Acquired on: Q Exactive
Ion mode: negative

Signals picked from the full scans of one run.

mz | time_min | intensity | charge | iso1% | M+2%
94.981 | 10.27 | 3.1e6 | - | - | -
89.025 | 10.27 | 1.3e6 | - | - | -
339.058 | 10.27 | 7.0e5 | - | - | -
147.030 | 10.29 | 1.6e7 | 1 | 5 | -
129.020 | 10.29 | 9.4e6 | 1 | 5 | 1
117.019 | 10.29 | 5.4e6 | 1 | 5 | 1
607.073 | 10.29 | 4.8e6 | 1 | 62 | 13
606.076 | 10.29 | 4.0e6 | - | - | -
87.009 | 10.29 | 3.0e6 | - | - | -
111.009 | 10.29 | 1.8e6 | - | - | -
99.009 | 10.29 | 1.6e6 | - | - | -
101.025 | 10.29 | 1.3e6 | - | - | -
409.044 | 10.34 | 2.5e6 | 1 | 15 | 4
427.055 | 10.34 | 2.2e6 | - | - | -
401.058 | 10.34 | 1.3e6 | 1 | 14 | 3
425.039 | 10.34 | 1.2e6 | 1 | 14 | -
407.028 | 10.34 | 7.6e5 | 1 | 15 | -
408.048 | 10.34 | 6.2e5 | - | - | -
209.031 | 10.37 | 6.9e6 | - | - | -
419.069 | 10.37 | 9.8e5 | 1 | 12 | 3
383.048 | 10.37 | 9.1e5 | 1 | 14 | 2
87.009 | 10.42 | 2.7e6 | - | - | -
247.031 | 10.42 | 6.1e5 | - | - | -
145.015 | 10.57 | 2.5e6 | 1 | 6 | 2
101.025 | 10.57 | 1.5e6 | 1 | 5 | -
75.009 | 10.59 | 1.4e6 | - | - | -
163.025 | 10.64 | 2.0e6 | 1 | 6 | -
319.048 | 10.64 | 6.4e5 | 1 | 13 | -
87.009 | 10.67 | 1.6e6 | - | - | -
351.058 | 10.69 | 9.1e5 | 1 | 16 | -
135.030 | 10.72 | 8.7e6 | - | - | -
128.035 | 10.72 | 9.9e5 | - | - | -
359.043 | 10.72 | 6.6e5 | 1 | 12 | 4
94.981 | 10.74 | 3.1e6 | - | - | -
333.060 | 10.74 | 8.5e5 | - | - | -
179.056 | 10.77 | 1.9e7 | 1 | 7 | 1
134.018 | 10.77 | 2.1e6 | - | - | -
161.046 | 10.77 | 9.5e5 | 1 | 6 | -
365.054 | 10.79 | 6.3e5 | 1 | 15 | -
317.033 | 10.79 | 3.3e6 | 1 | 11 | 2
361.023 | 10.79 | 2.0e6 | 1 | 13 | -
309.047 | 10.79 | 1.5e6 | 1 | 11 | 3
316.037 | 10.79 | 8.4e5 | - | - | -
321.064 | 10.81 | 1.0e6 | 1 | 12 | -
105.019 | 10.82 | 4.9e6 | 1 | 3 | -
177.004 | 10.82 | 1.3e6 | 1 | 7 | -
133.014 | 10.84 | 5.0e7 | 1 | 5 | 1
115.004 | 10.84 | 4.3e6 | 1 | 4 | 1
319.012 | 10.84 | 2.4e6 | 1 | 10 | 3
275.022 | 10.84 | 1.6e6 | 1 | 9 | -
363.002 | 10.89 | 7.7e5 | - | - | -
380.065 | 10.92 | 7.9e5 | 1 | 16 | -
393.013 | 10.95 | 3.3e6 | 1 | 12 | -
349.023 | 10.95 | 3.2e6 | 1 | 11 | 3
348.027 | 10.95 | 8.5e5 | - | - | -
392.017 | 10.95 | 6.9e5 | - | - | -
425.039 | 10.95 | 6.7e5 | 1 | 14 | -
527.958 | 11.02 | 3.0e6 | 1 | 28 | 62
508.986 | 11.02 | 1.0e6 | 1 | 27 | -
506.992 | 11.02 | 2.1e6 | - | - | -
99.009 | 11.02 | 7.4e5 | - | - | -
135.030 | 11.05 | 1.7e8 | 1 | 4 | -
505.989 | 11.06 | 1.6e7 | - | - | -
507.983 | 11.06 | 7.8e6 | - | - | -
263.476 | 11.06 | 2.1e6 | - | - | -
426.022 | 11.06 | 1.3e6 | - | - | -
264.473 | 11.06 | 1.1e6 | 2 | 26 | -
428.017 | 11.06 | 7.0e5 | 1 | 20 | -
135.024 | 11.09 | 1.7e6 | - | - | -
423.000 | 11.09 | 8.0e5 | - | - | -
422.993 | 11.11 | 1.0e6 | - | - | -
134.987 | 11.12 | 1.2e6 | - | - | -
423.023 | 11.14 | 1.4e8 | 1 | 14 | 4
422.027 | 11.14 | 3.4e7 | - | - | -
415.038 | 11.14 | 6.3e6 | 1 | 12 | 3
456.994 | 11.14 | 3.6e6 | 1 | 19 | -
75.009 | 11.14 | 2.4e6 | - | - | -
647.007 | 11.14 | 2.0e6 | - | - | -
89.025 | 11.14 | 1.4e6 | - | - | -
438.983 | 11.16 | 2.3e6 | 1 | 16 | -
534.970 | 11.16 | 8.7e5 | 1 | 27 | -
135.030 | 11.17 | 3.3e8 | 1 | 5 | 1
207.015 | 11.17 | 9.3e7 | 1 | 7 | 1
735.983 | 11.17 | 1.0e6 | 1 | 46 | -
423.053 | 11.19 | 9.8e5 | - | - | -
566.047 | 11.19 | 3.1e6 | 1 | 21 | -
565.050 | 11.19 | 1.8e6 | - | - | -
423.047 | 11.19 | 7.0e5 | - | - | -
279.053 | 11.21 | 6.3e5 | - | - | -
135.037 | 11.22 | 1.4e6 | - | - | -
134.989 | 11.22 | 1.4e6 | - | - | -
332.063 | 11.24 | 1.5e6 | 1 | 17 | 2
135.025 | 11.27 | 1.7e6 | - | - | -
379.033 | 11.29 | 1.5e6 | 1 | 14 | -
94.981 | 11.32 | 2.3e6 | - | - | -
99.009 | 11.32 | 7.4e5 | - | - | -
363.038 | 11.36 | 7.8e5 | - | - | -
437.019 | 11.42 | 1.6e6 | - | - | -
132.030 | 11.42 | 1.4e6 | - | - | -
176.033 | 11.42 | 8.6e5 | - | - | -
351.039 | 11.43 | 1.2e6 | - | - | -
75.009 | 11.44 | 1.1e6 | - | - | -
99.009 | 11.44 | 6.8e5 | - | - | -
134.989 | 11.49 | 6.4e5 | - | - | -
303.084 | 11.53 | 1.0e6 | 1 | 13 | 1
135.035 | 11.56 | 6.1e5 | - | - | -
118.999 | 11.61 | 2.3e6 | 1 | 3 | -
335.007 | 11.63 | 1.2e6 | 1 | 11 | 4
338.067 | 11.79 | 7.4e5 | 1 | 10 | -
94.981 | 11.79 | 2.5e6 | - | - | -
99.009 | 11.82 | 6.7e5 | - | - | -
96.970 | 11.82 | 6.3e5 | - | - | -
88.988 | 11.87 | 3.3e6 | - | - | -
425.039 | 11.87 | 1.5e6 | 1 | 13 | 4
165.041 | 11.92 | 4.9e6 | 1 | 6 | 1
209.031 | 11.92 | 3.4e6 | 1 | 7 | -
313.005 | 11.94 | 1.0e6 | 1 | 6 | -
611.149 | 11.94 | 1.2e7 | 1 | 26 | -
305.069 | 11.94 | 3.3e6 | - | - | -
613.146 | 11.99 | 1.1e6 | 1 | 41 | 8
617.156 | 11.99 | 9.5e5 | - | - | -
305.571 | 11.99 | 7.4e5 | - | - | -
88.988 | 11.99 | 1.7e7 | - | - | -
220.940 | 12.05 | 2.2e6 | 1 | 3 | 3
210.973 | 12.05 | 9.1e5 | - | - | -
88.988 | 12.07 | 2.0e7 | 1 | 2 | 1
483.959 | 12.12 | 4.4e6 | 1 | 11 | -
505.927 | 12.12 | 7.4e5 | - | - | -
482.962 | 12.14 | 2.4e6 | - | - | -
96.960 | 12.17 | 9.7e5 | - | - | -
304.983 | 12.22 | 6.7e5 | 1 | 8 | 8
391.033 | 12.22 | 6.4e5 | - | - | -
129.020 | 12.30 | 1.5e6 | - | - | -
338.990 | 12.37 | 6.8e5 | - | - | -
129.020 | 12.38 | 1.6e6 | - | - | -
89.025 | 12.38 | 6.8e5 | - | - | -
191.020 | 12.40 | 3.6e7 | 1 | 7 | 1
111.009 | 12.40 | 2.2e6 | 1 | 6 | 1
481.978 | 12.45 | 7.4e5 | - | - | -
483.972 | 12.47 | 6.6e5 | - | - | -
482.975 | 12.47 | 6.2e5 | - | - | -
247.010 | 12.69 | 1.1e6 | 1 | 9 | 2
176.029 | 12.69 | 7.6e5 | 1 | 14 | -
173.010 | 12.79 | 2.1e6 | 1 | 6 | -
304.062 | 12.99 | 9.7e5 | 1 | 10 | 5
521.984 | 13.15 | 7.4e5 | 1 | 16 | 7
116.983 | 13.15 | 1.3e6 | 1 | 3 | -
524.975 | 13.15 | 8.8e5 | 1 | 12 | 4
349.042 | 13.31 | 6.1e5 | 1 | 11 | 3
189.005 | 13.41 | 2.6e6 | 1 | 6 | 1
94.981 | 13.49 | 2.0e6 | - | - | -
129.020 | 13.49 | 9.9e5 | - | - | -
94.981 | 13.62 | 1.9e6 | - | - | -
145.015 | 13.75 | 6.1e5 | - | - | -
129.020 | 13.77 | 9.3e5 | - | - | -
127.004 | 13.80 | 1.6e6 | - | - | -
240.052 | 13.92 | 8.0e5 | 1 | 12 | -
303.056 | 13.92 | 7.5e5 | 1 | 15 | -
342.045 | 13.93 | 9.2e5 | 1 | 12 | -
320.063 | 13.95 | 1.6e7 | 1 | 13 | -
302.052 | 13.95 | 6.2e6 | - | - | -
94.981 | 14.05 | 2.1e6 | - | - | -
131.083 | 14.10 | 6.2e5 | - | - | -
173.105 | 14.13 | 3.3e6 | 1 | 7 | -
183.113 | 14.16 | 1.2e6 | - | - | -
129.020 | 14.18 | 9.4e5 | - | - | -
94.981 | 14.26 | 2.0e6 | - | - | -
172.958 | 14.39 | 8.5e5 | - | - | -
94.981 | 14.51 | 1.9e6 | - | - | -
94.981 | 14.64 | 1.9e6 | - | - | -
254.982 | 14.93 | 6.4e5 | - | - | -
129.020 | 15.19 | 7.9e5 | - | - | -
94.981 | 15.32 | 1.9e6 | - | - | -
135.030 | 16.02 | 7.3e5 | - | - | -
94.981 | 16.12 | 1.8e6 | - | - | -
94.981 | 16.61 | 1.7e6 | - | - | -
135.030 | 16.61 | 6.3e5 | - | - | -
94.981 | 16.74 | 1.7e6 | - | - | -
94.981 | 17.00 | 1.8e6 | - | - | -
94.981 | 17.31 | 1.7e6 | - | - | -
135.030 | 17.34 | 6.7e5 | - | - | -
129.020 | 17.34 | 6.2e5 | - | - | -
94.981 | 17.57 | 1.8e6 | - | - | -
135.030 | 17.60 | 6.4e5 | - | - | -
194.906 | 17.78 | 2.4e6 | - | - | -
135.030 | 17.78 | 6.4e5 | - | - | -
94.981 | 17.91 | 1.7e6 | - | - | -
162.960 | 18.14 | 1.1e6 | - | - | -
100.986 | 18.19 | 3.5e6 | - | - | -
116.929 | 18.19 | 2.2e6 | - | - | -
166.958 | 18.22 | 1.6e6 | - | - | -
162.960 | 18.29 | 2.5e7 | - | - | -
145.984 | 18.29 | 2.7e6 | - | - | -
312.915 | 18.44 | 8.0e5 | - | - | -
94.981 | 18.46 | 2.1e6 | - | - | -
82.975 | 18.46 | 1.1e6 | - | - | -
206.950 | 18.46 | 9.3e5 | - | - | -
359.892 | 18.46 | 7.0e5 | - | - | -
124.002 | 18.46 | 6.8e5 | - | - | -
253.927 | 18.46 | 6.6e5 | - | - | -
